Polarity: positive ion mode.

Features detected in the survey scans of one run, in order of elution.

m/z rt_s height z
149.082 631 6.2e3 -
139.099 631 4.0e3 -
153.110 631 3.0e3 -
97.076 632 1.8e4 1
100.112 632 6.2e3 -
152.091 633 2.9e3 -
185.114 634 1.1e4 1
245.099 634 7.7e3 -
414.271 634 8.0e3 -
488.355 634 6.4e3 -
289.125 634 3.7e3 -
444.331 634 3.2e3 -
220.023 634 2.9e3 -
229.142 634 1.6e4 -
337.102 634 5.3e3 -
338.341 634 4.1e3 -
318.927 634 4.0e3 -
149.931 635 1.8e4 -
145.265 635 1.6e4 -
121.966 635 1.4e4 -
326.876 635 1.2e4 1
301.073 635 6.9e3 1
123.963 635 6.7e3 -
333.154 635 4.9e3 -
62.930 635 4.1e3 -
360.906 635 3.4e3 -
190.957 635 3.4e3 -
188.958 635 3.0e3 -
236.070 635 1.5e4 -
447.902 635 1.4e4 -
243.941 635 8.0e3 -
191.130 635 5.8e3 -
583.878 635 5.3e3 -
379.914 635 5.2e3 -
425.216 635 5.2e3 1
561.411 635 4.8e3 -
517.388 635 4.3e3 -
605.438 635 4.0e3 -
377.176 635 3.7e3 -
152.118 635 3.6e3 -
649.459 635 2.8e3 -
576.408 635 1.5e4 1
532.384 635 1.2e4 1
713.443 635 1.2e4 1
620.435 635 1.2e4 1
664.458 635 7.5e3 1
177.114 635 5.9e3 -
651.860 635 5.1e3 -
204.124 635 4.8e3 -
719.852 635 4.8e3 -
787.838 635 3.7e3 -
855.822 635 3.4e3 -
179.127 635 3.3e3 -
757.470 635 3.2e3 -
203.129 635 2.9e3 -
184.985 636 1.9e4 -
206.139 636 1.2e4 -
189.112 636 1.2e4 -
353.219 636 1.1e4 -
162.102 636 9.4e3 -
352.895 636 6.9e3 -
207.125 636 6.9e3 -
232.154 636 4.9e3 -
283.172 636 4.8e3 -
175.098 636 4.3e3 -
806.566 636 1.8e4 -
766.568 636 1.6e4 -
742.568 636 1.4e4 -
312.193 636 1.3e4 -
832.579 636 1.2e4 -
754.536 636 1.1e4 -
797.575 636 1.1e4 -
824.537 636 1.0e4 -
876.678 636 7.8e3 -
190.107 636 5.7e3 -
723.490 636 5.3e3 -
134.070 636 3.9e3 -
426.316 636 1.8e4 -
734.565 636 1.7e4 -
461.800 636 1.6e4 -
731.602 636 1.6e4 -
720.588 636 1.5e4 -
834.588 636 9.7e3 -
703.568 636 8.9e3 -
154.004 636 8.5e3 -
327.201 636 8.2e3 -
184.073 636 8.2e3 -
850.663 636 8.0e3 -
453.784 636 7.7e3 -
362.237 636 7.7e3 -
306.156 636 7.7e3 -
854.689 636 6.8e3 -
224.989 636 5.5e3 -
371.262 636 5.4e3 -
724.518 636 4.6e3 -
845.533 636 4.5e3 -
331.841 636 1.7e4 -
478.764 636 1.7e4 -
426.817 636 1.6e4 -
321.211 636 1.4e4 -
505.234 636 1.4e4 2
406.785 636 1.4e4 -
234.883 636 1.4e4 -
385.280 636 1.3e4 -
744.578 636 1.3e4 -
398.765 636 1.0e4 -
445.823 636 8.6e3 -
457.761 636 8.5e3 -
838.622 636 8.3e3 -
360.844 636 7.5e3 -
319.194 636 7.4e3 -
386.766 636 7.0e3 -
132.902 636 6.7e3 -
372.871 636 6.6e3 -
393.783 636 6.2e3 -
312.916 636 6.2e3 -
388.824 636 6.2e3 -
828.692 636 5.8e3 -
446.824 636 5.6e3 -
462.255 636 5.5e3 -
379.770 636 5.5e3 -
429.852 636 5.4e3 -
116.970 636 5.2e3 -
404.786 636 5.2e3 -
702.538 636 5.2e3 -
547.210 636 4.9e3 -
252.897 636 4.8e3 -
799.647 636 4.1e3 -
435.800 636 4.0e3 -
848.525 636 3.6e3 -
160.923 636 3.1e3 -
71.954 636 3.1e3 -
191.101 636 3.0e3 -
167.985 637 1.8e4 -
299.890 637 1.7e4 -
463.259 637 1.6e4 2
605.545 637 1.2e4 1
218.911 637 1.2e4 -
173.928 637 1.2e4 -
490.813 637 1.2e4 -
577.514 637 1.1e4 1
925.505 637 1.1e4 1
316.913 637 7.0e3 -
462.824 637 6.4e3 -
360.851 637 6.3e3 -
629.550 637 5.8e3 -
425.310 637 4.6e3 -
111.018 637 4.4e3 -
491.218 637 4.4e3 -
92.504 637 4.2e3 -
625.516 637 4.0e3 -
301.888 637 3.8e3 -
388.255 637 3.8e3 -
599.493 637 3.3e3 -
188.919 637 3.2e3 -
290.923 637 3.1e3 -
242.913 637 1.9e4 -
627.532 637 1.9e4 1
99.513 637 1.8e4 -
603.532 637 1.4e4 -
347.817 637 1.3e4 -
303.884 637 1.2e4 -
117.959 637 7.8e3 -
100.511 637 7.8e3 -
451.258 637 4.8e3 -
91.008 637 4.4e3 -
575.499 637 3.5e3 -
94.966 637 3.1e3 -
182.963 637 1.5e4 -
126.970 637 1.4e4 -
186.956 637 1.3e4 -
108.961 637 7.3e3 -
69.994 637 6.8e3 -
167.549 637 5.0e3 -
70.992 637 3.9e3 -
195.994 637 3.3e3 -
61.008 638 1.3e4 -
127.967 638 9.1e3 -
204.889 638 4.3e3 -
118.065 638 1.4e4 1
133.928 638 1.4e4 -
238.943 638 1.1e4 -
98.513 638 9.6e3 -
156.985 638 9.6e3 -
176.953 638 8.9e3 -
149.082 638 8.6e3 -
245.914 638 6.7e3 -
254.915 638 6.4e3 -
371.838 638 4.4e3 -
342.838 638 4.1e3 -
229.139 638 3.4e3 -
227.945 638 3.4e3 -
190.106 638 3.3e3 -
278.891 638 1.5e4 -
237.866 638 8.1e3 -
266.939 638 6.4e3 -
201.976 638 6.3e3 -
101.951 638 6.2e3 -
296.860 638 5.9e3 -
213.889 638 4.1e3 -
